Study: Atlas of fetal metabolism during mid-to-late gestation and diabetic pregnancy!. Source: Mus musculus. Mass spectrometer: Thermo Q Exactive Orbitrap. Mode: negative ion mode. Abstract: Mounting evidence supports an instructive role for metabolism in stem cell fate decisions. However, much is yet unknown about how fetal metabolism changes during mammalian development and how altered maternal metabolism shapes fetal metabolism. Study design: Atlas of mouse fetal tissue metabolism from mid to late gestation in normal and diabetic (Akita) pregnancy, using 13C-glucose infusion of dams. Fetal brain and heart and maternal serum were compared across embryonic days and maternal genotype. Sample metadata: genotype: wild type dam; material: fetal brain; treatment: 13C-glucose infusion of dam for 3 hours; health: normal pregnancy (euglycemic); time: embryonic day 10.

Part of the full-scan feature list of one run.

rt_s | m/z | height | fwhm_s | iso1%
999 | 383.8880 | 2.3e5 | 23 | -
999 | 400.8940 | 2.3e5 | 23 | -
999 | 400.8393 | 2.2e5 | 23 | -
999 | 164.9768 | 2.2e5 | 33 | -
999 | 200.9562 | 2.2e5 | 46 | -
999 | 122.9857 | 2.2e5 | 16 | -
999 | 167.0144 | 2.1e5 | 33 | -
999 | 166.9486 | 2.0e5 | 33 | -
999 | 122.9601 | 1.9e5 | 39 | -
999 | 334.9167 | 1.8e5 | 19 | -
999 | 228.9158 | 1.7e5 | 26 | -
999 | 163.9929 | 1.7e5 | 29 | -
999 | 228.9806 | 1.7e5 | 23 | -
999 | 228.9649 | 1.7e5 | 19 | -
999 | 335.0613 | 1.6e5 | 19 | -
999 | 334.8306 | 1.5e5 | 26 | -
999 | 100.9985 | 1.5e5 | 29 | -
999 | 362.8905 | 1.4e5 | 23 | -
999 | 100.9940 | 1.4e5 | 46 | -
999 | 100.9713 | 1.4e5 | 26 | -
999 | 401.0838 | 1.4e5 | 23 | -
999 | 168.9718 | 1.4e5 | 29 | -
999 | 205.0060 | 1.4e5 | 26 | -
999 | 416.8981 | 1.3e5 | 23 | -
999 | 134.9716 | 1.3e5 | 29 | -
999 | 400.7813 | 1.2e5 | 26 | -
999 | 228.9089 | 1.1e5 | 26 | -
999 | 312.7683 | 1.1e5 | 23 | -
999 | 73.7258 | 1.1e5 | 19 | -
999 | 696.7750 | 1.0e5 | 33 | -
999 | 109.9846 | 1.0e5 | 19 | -
999 | 465.8546 | 9.2e4 | 19 | -
999 | 402.8831 | 8.5e4 | 26 | -
999 | 621.8138 | 8.5e4 | 23 | -
999 | 166.9266 | 8.3e4 | 26 | -
999 | 272.9133 | 8.3e4 | 19 | -
999 | 306.9212 | 8.2e4 | 33 | -
999 | 269.9580 | 8.2e4 | 23 | -
999 | 277.9160 | 8.0e4 | 19 | -
999 | 143.9901 | 8.0e4 | 29 | -
